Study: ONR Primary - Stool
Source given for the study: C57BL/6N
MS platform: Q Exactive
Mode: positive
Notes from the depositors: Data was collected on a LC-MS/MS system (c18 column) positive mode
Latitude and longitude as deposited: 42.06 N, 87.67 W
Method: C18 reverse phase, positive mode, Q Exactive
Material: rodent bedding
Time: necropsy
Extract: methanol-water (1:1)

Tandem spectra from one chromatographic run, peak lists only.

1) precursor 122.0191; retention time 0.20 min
59.9423 7
60.9869 14
62.9295 9
67.9202 7
78.9971 40
80.9452 9
84.9597 100
95.0489 58
97.0075 272
99.0032 47
100.0242 49
102.9703 17
103.1286 8
104.0084 16
116.9661 69
118.0347 11
120.0236 12
122.0191 999

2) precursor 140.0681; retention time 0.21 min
57.9352 36
74.0966 220
80.9451 51
82.0138 171
100.0243 999
114.0889 22
116.9660 263
116.9722 131
118.0348 323
123.0402 25
140.0681 315

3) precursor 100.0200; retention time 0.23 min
58.9537 509
58.9982 999
59.9408 47
59.9545 34
59.9990 59
77.0085 929
78.0092 58
82.0138 927
83.0143 54
95.0188 200

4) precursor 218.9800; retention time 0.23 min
84.9596 7
116.9881 8
134.9987 28
153.0092 8
162.9936 30
172.9779 27
182.9625 9
190.9885 175
191.9896 25
200.9726 131
201.9740 25
218.9836 999

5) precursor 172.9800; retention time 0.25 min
77.0084 30
90.9854 37
101.0085 240
110.0135 57
113.0080 235
119.0189 602
123.0287 46
131.0189 999
133.0341 45
137.0187 54
137.0291 71
143.0190 265
145.0341 47
149.0119 42
149.0292 67
154.0349 38
155.0188 858
161.0296 206

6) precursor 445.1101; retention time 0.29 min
74.9461 39
82.9893 44
179.1027 46
202.8903 213
204.1479 53
204.8891 555
208.9688 62
212.8505 183
214.8498 439
270.9683 317
272.9765 51
288.9799 63
306.9020 92
308.8995 251
426.9776 185
445.1105 999

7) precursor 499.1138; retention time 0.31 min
143.0187 131
155.0185 161
173.0290 128
185.0293 187
202.8906 126
217.0194 595
227.0393 98
229.0192 108
235.0301 117
245.0503 999
247.0296 106
257.0501 126
263.0612 116
275.0608 109
277.0400 113
307.0869 239
319.0501 105
337.0599 113

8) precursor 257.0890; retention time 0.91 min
104.1069 126
140.0680 999

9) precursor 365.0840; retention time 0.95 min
90.0319 59
99.9421 50
185.0420 440
193.0845 51
203.0524 967
247.8957 67
260.9927 58
348.0924 58
365.0880 999

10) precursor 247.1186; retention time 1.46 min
62.9823 368
163.0386 99
175.0747 70
247.1181 999

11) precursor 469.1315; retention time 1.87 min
114.1023 28
177.0542 223
229.2713 25
307.1765 25
307.9265 26
434.5166 22
469.1317 999

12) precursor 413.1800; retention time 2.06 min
136.0619 71
145.0277 102
163.0388 113
177.0546 999
188.9613 69
203.0524 399
312.0665 71
413.1792 291
